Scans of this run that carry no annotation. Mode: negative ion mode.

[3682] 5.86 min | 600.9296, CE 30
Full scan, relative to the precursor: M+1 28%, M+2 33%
63.0710:629 76.9893:798 115.9193:999 293.2520:862 315.3417:713 378.3148:807 504.7897:694 518.7692:835

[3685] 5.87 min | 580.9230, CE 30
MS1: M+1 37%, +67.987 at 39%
99.0058:555 136.8996:602 158.9749:999 203.8227:574 321.9381:728 438.7119:730 439.0328:625 465.3387:620 478.2596:658

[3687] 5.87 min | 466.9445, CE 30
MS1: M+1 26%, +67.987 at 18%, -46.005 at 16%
84.9902:857 118.1275:712 368.9461:820 390.0729:730 437.4348:999

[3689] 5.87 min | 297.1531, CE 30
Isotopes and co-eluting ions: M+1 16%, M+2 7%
60.0134:21 83.0822:21 98.0634:22 115.9015:22 148.1046:19 156.0789:24 161.8365:21 250.9018:26 297.1530:999

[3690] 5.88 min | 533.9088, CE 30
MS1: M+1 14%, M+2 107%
50.4416:64 52.1938:70 52.3368:81 57.4095:72 61.9873:499 64.1433:75 72.6182:66 114.9849:78 142.6876:76 210.3913:999 277.5515:67 302.5908:245 421.6026:85

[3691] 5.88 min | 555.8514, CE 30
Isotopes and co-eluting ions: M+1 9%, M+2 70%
61.9872:999 62.0323:98 108.0476:113 119.9083:107 122.9354:113 145.1594:121 162.1905:160 261.9847:110 280.9950:114 456.0603:106

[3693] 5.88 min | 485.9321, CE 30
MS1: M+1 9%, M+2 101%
60.0262:144 61.9873:999 95.9221:141 118.0216:144 147.8939:145 334.2841:135 354.3123:146 478.4572:153

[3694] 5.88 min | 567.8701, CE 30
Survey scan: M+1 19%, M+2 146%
61.9872:999 119.1342:247 178.0915:237 223.2333:340 247.2456:287 253.8830:219 255.0963:253

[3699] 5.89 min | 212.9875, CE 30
68.9948:54 84.0323:42 112.9846:312 118.9232:141 128.0092:999 168.9886:354 180.9066:84

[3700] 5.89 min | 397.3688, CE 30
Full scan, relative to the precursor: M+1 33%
59.0128:999 79.0437:258 86.9606:238 119.0154:242 123.0682:273 265.9167:283 324.2902:283 397.3687:634

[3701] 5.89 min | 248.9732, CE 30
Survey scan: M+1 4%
248.9427:6 248.9494:5 248.9731:999 249.0035:7 249.0445:6

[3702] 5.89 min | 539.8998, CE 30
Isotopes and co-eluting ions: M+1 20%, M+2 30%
61.9872:110 64.0703:102 64.9865:109 70.0758:92 85.9210:95 211.0529:999 277.0367:97 359.3385:123 461.7223:108

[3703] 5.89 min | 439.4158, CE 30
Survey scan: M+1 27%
59.0127:871 68.0829:600 70.9981:682 111.9523:583 123.8656:785 168.9468:607 251.1397:719 254.2788:663 299.1338:646 360.8562:665 439.4156:999

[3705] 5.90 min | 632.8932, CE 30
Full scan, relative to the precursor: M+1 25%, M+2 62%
100.9324:219 115.9196:346 121.0028:63 158.9744:107 210.1561:216 210.1686:999 217.0248:70 267.8438:77 305.1046:82 337.8342:87 442.4517:85 624.8143:77

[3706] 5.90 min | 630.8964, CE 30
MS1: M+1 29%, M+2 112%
115.9198:999 148.1750:561 197.0350:530 239.1065:699 391.2312:554 439.9963:536 445.7757:553 465.0687:570 487.2847:570

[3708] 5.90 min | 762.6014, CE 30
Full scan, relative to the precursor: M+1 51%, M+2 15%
61.9873:999 99.9019:48 116.0397:53 124.8811:58 133.9398:59 175.9160:51 212.1301:51 323.8205:63 341.7354:62 373.3215:57 390.9093:56 572.7089:60 621.7167:60 747.0707:62

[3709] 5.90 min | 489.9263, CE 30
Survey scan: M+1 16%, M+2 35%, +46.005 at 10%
57.9498:229 61.9874:999 124.0060:299 154.8015:271 290.2683:290 314.8631:298 372.4613:308 375.0807:267 441.1943:281

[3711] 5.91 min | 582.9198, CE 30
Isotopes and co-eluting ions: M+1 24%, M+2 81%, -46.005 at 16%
85.0472:433 89.0631:397 100.9326:396 115.9198:999 158.9753:669 217.8268:368 318.2686:428 358.8629:442 569.0896:505

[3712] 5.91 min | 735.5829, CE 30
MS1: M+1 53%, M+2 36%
79.1001:889 117.8770:933 148.9697:904 233.7998:992 238.2784:808 296.6796:959 614.7855:999 638.0448:936

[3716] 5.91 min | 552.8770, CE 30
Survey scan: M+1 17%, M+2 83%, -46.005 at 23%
51.9091:151 62.0295:151 78.8730:160 88.1163:161 102.1398:144 126.8315:187 213.0337:999 256.2621:155 389.1621:183

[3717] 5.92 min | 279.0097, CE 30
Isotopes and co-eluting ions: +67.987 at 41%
57.0175:63 71.9708:83 128.0092:999 135.0835:71 180.9530:66 188.8857:67 213.9086:343 232.9236:121

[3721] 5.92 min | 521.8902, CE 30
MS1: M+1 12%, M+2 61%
60.0324:124 61.9873:916 91.0354:107 196.7889:105 210.1767:999 210.1896:772 385.6777:114

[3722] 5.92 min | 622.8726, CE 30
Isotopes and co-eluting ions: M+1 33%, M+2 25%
51.0215:762 117.9099:873 162.1850:999 294.9180:766 336.3178:974 439.6711:931 471.4120:760

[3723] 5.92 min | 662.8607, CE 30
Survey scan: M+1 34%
56.0414:89 100.9328:113 115.9198:100 156.1340:87 158.9751:82 211.1620:150 211.1723:999 213.0418:84 259.8850:86 321.6878:100 347.2403:93 358.9879:94 448.4503:77 512.2792:87 559.4865:89 619.6767:84

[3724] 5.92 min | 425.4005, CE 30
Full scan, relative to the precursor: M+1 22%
59.0127:999 87.0604:348 165.8065:399 182.0462:411 226.7984:388 272.3098:422 425.3986:561

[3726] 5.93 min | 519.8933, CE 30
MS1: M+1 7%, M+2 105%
58.0344:150 61.9873:999 89.9373:124 130.9461:118 157.9876:156 157.9962:119 306.2542:165 359.7031:132 399.1245:167 430.1425:140

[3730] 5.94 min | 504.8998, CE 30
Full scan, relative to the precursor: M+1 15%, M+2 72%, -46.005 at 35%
54.2061:66 63.5378:84 71.4253:85 73.3030:70 133.4021:69 143.6438:73 181.2840:73 185.4152:73 210.6295:172 210.6374:999 210.6523:130 219.6003:80 240.0892:73 266.1317:79 302.5907:183 302.6101:139 381.6269:76 385.5801:71 502.8224:79

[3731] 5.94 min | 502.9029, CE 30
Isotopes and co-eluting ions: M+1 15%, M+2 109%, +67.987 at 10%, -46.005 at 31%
117.0644:71 210.8207:999 229.1376:88 258.1907:75 311.0948:77 363.7664:73 423.2852:78 467.7359:79

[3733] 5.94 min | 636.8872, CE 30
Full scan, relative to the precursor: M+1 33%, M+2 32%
56.0043:773 82.0200:680 93.9559:805 100.9325:797 115.9198:999 336.2148:804 358.8009:748 466.0150:886 466.0632:824 483.9412:847 497.6869:809

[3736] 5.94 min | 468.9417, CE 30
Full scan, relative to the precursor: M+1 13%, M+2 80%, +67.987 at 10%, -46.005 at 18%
67.9217:851 72.1006:773 88.0466:999 93.9727:721 120.0048:786 301.1171:789 306.2548:798 378.2408:745 404.1192:952 421.3342:770

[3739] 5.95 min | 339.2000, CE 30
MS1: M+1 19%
106.9787:41 154.1339:47 159.0363:41 242.2527:44 339.1996:999

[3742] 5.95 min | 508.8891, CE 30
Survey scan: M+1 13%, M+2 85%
64.9290:795 82.0581:902 225.2273:991 302.9755:985 313.1465:817 381.2111:999

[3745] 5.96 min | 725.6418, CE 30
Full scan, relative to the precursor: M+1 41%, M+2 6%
54.9223:675 119.0999:713 119.9967:787 146.1047:613 259.2393:739 268.9214:651 307.0529:646 317.9421:619 455.6741:688 688.9438:724 698.9589:999

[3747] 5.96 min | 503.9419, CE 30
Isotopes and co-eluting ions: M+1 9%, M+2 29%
61.9873:999 112.8615:621 140.1506:607 197.0791:618 221.2158:590 443.2811:690

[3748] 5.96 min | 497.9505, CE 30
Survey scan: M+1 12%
61.9872:266 69.0019:120 98.8976:147 176.0691:140 180.0702:161 211.1402:639 211.1528:999 247.1663:157 296.7722:142 325.2800:141 336.9159:153 348.1423:140 386.4023:141

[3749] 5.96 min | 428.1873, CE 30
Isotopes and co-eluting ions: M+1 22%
70.9625:772 71.9342:736 100.9320:643 107.0143:787 125.1651:832 162.0002:999 162.1210:785 174.8985:684 175.0641:699 181.0578:670 190.9170:731 223.2114:930 240.8056:717 246.0162:694 272.2935:712 364.9569:760

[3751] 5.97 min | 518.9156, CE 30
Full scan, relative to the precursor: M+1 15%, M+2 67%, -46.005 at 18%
50.0002:963 61.9873:839 92.8957:999 140.0209:868 241.2554:863 388.2108:986

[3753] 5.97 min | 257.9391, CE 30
118.0428:36 119.8344:34 128.0092:102 158.0502:43 214.8174:183 257.9389:999

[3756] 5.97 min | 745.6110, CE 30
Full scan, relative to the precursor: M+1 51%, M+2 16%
57.0403:661 68.9038:579 90.9498:546 91.1254:679 210.9977:798 360.9548:658 418.1454:694 629.2919:760 693.2505:692 698.7852:999

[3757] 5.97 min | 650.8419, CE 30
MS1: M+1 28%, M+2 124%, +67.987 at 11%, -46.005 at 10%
81.0016:253 100.9327:330 104.1248:230 115.9198:999 152.8388:224 158.9747:638 201.7810:219 394.0865:253 417.1554:240

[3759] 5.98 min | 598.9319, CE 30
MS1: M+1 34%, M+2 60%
52.9099:62 100.9325:159 112.0735:73 115.9198:72 144.0493:69 148.1801:69 158.9740:82 168.0536:72 210.2348:145 210.2535:999 294.8737:69 298.7349:82 338.3100:70 451.4991:68 462.0478:69 542.6179:71 555.3014:78

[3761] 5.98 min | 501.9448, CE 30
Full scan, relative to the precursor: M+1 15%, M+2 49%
57.9689:211 61.9873:999 74.1039:249 110.9228:285 123.1193:221 307.2142:310

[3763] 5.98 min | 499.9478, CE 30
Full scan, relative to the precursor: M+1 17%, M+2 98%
53.9110:69 55.0258:87 61.9872:270 77.9323:86 85.0702:89 112.0635:77 162.2042:69 210.1859:102 210.1942:345 210.2065:999 298.3601:81 392.3633:93 444.3325:82 445.4017:77 492.4310:79 496.3005:79

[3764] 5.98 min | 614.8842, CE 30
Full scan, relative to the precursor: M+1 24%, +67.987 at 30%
74.0514:999 88.9842:890 132.9119:922 162.0971:966 168.1598:888 264.2233:930

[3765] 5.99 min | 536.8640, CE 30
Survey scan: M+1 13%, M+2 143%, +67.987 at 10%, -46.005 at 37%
52.0283:761 61.9873:999 62.9869:714 85.8671:828 179.8359:711 197.0438:737 198.9211:871 330.0843:731 342.2549:812 449.2526:785 497.4904:782

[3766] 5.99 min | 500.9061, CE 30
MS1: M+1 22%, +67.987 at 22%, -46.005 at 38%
53.0455:746 54.9590:765 61.0463:791 96.8658:863 110.9216:746 137.8817:807 139.8314:710 139.9268:820 328.2261:839 343.0201:999 346.3467:848

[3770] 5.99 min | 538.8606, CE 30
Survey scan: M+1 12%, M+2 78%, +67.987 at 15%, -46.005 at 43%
61.9875:809 78.9085:764 114.1285:766 131.1231:900 159.9539:999 162.0942:767 243.1419:885 258.9186:966 290.9677:960 377.9402:793 378.1593:956

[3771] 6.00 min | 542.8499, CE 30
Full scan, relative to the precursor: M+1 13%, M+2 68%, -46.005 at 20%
210.1666:868 285.0185:864 287.8309:999 415.7338:984 433.1959:783

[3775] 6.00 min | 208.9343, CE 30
76.0078:735 80.9918:874 112.9844:907 149.9931:901 180.9653:999

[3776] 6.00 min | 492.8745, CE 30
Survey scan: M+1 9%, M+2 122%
68.9584:924 104.9274:925 140.8660:946 250.0972:963 444.3149:999

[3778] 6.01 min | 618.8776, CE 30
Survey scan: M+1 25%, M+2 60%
94.0064:124 100.9325:142 115.9196:226 120.0049:82 153.8957:97 161.8970:99 162.1066:124 210.2606:999 381.1252:107 461.2969:112 541.2571:109

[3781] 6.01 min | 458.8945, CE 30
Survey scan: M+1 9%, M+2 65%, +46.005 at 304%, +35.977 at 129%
50.0488:999 95.0946:830 101.0583:754 138.8258:838 147.9105:892 177.9213:842 193.1293:805 230.8546:965 312.8489:858 434.0579:781

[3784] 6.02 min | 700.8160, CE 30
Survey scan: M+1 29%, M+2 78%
100.9326:410 115.9197:999 158.9749:603 187.0305:391 465.3955:525 611.5485:418

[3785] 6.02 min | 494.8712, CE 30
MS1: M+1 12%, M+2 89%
162.1268:196 178.8267:218 189.7924:189 190.9482:169 213.9914:999

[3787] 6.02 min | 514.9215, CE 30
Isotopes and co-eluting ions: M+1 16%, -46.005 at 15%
57.9158:988 124.9376:813 155.1679:820 163.0694:807 177.8598:888 196.1634:886 246.7640:901 354.1391:999

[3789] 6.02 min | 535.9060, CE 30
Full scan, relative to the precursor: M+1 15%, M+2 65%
61.9872:999 95.1246:135 203.1775:116 263.0694:120 288.1403:132 294.8854:126 430.7431:121 460.9087:111 475.3746:124 477.0891:125

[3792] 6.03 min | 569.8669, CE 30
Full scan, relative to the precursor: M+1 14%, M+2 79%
61.9873:409 78.9548:59 147.9158:66 210.2215:153 210.2337:999 216.1187:78 247.0679:78 524.1975:70 530.2883:68 545.4614:76

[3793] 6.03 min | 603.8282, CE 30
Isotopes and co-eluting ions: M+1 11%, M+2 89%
61.9872:199 139.0968:55 167.9496:54 177.1769:56 179.7997:51 187.9115:67 194.8714:57 198.9688:61 210.1725:999 227.0711:58

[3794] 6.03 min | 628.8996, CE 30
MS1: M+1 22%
50.0633:225 57.0408:165 75.0026:171 83.9235:212 105.0480:199 132.1226:175 208.8930:197 212.8752:999 235.9939:233 382.4081:203 427.8377:202 568.1527:230 606.0187:193 608.9528:188

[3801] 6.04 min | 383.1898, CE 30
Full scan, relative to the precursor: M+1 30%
51.9585:173 58.0144:173 92.0193:145 116.9274:714 247.7345:161 339.1992:235 368.6785:193 383.1898:999

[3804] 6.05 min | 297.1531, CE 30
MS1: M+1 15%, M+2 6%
112.0852:22 151.0526:21 243.1192:20 297.1529:999

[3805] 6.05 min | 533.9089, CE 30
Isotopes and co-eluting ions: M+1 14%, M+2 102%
57.9690:124 61.9872:999 77.9533:117 92.9480:112 136.1518:134 162.1259:126 162.1333:125 239.3004:137 313.1415:130 457.5067:162

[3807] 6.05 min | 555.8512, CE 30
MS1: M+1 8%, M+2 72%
61.9872:999 70.0862:174 75.9788:143 78.0398:140 237.2787:142 359.1322:152 422.4343:168 489.6857:164

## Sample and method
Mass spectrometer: Thermo Q Exactive HF-X Orbitrap
Method: reversed phase C30, polarity switching
Run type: pooled QC
Run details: material: Blood (plasma); sec fraction: QC Pool; chromatography: Reversed phase; Thermo Accucore C30 (150 x 2.1 mm, 2.6 µm)
Project: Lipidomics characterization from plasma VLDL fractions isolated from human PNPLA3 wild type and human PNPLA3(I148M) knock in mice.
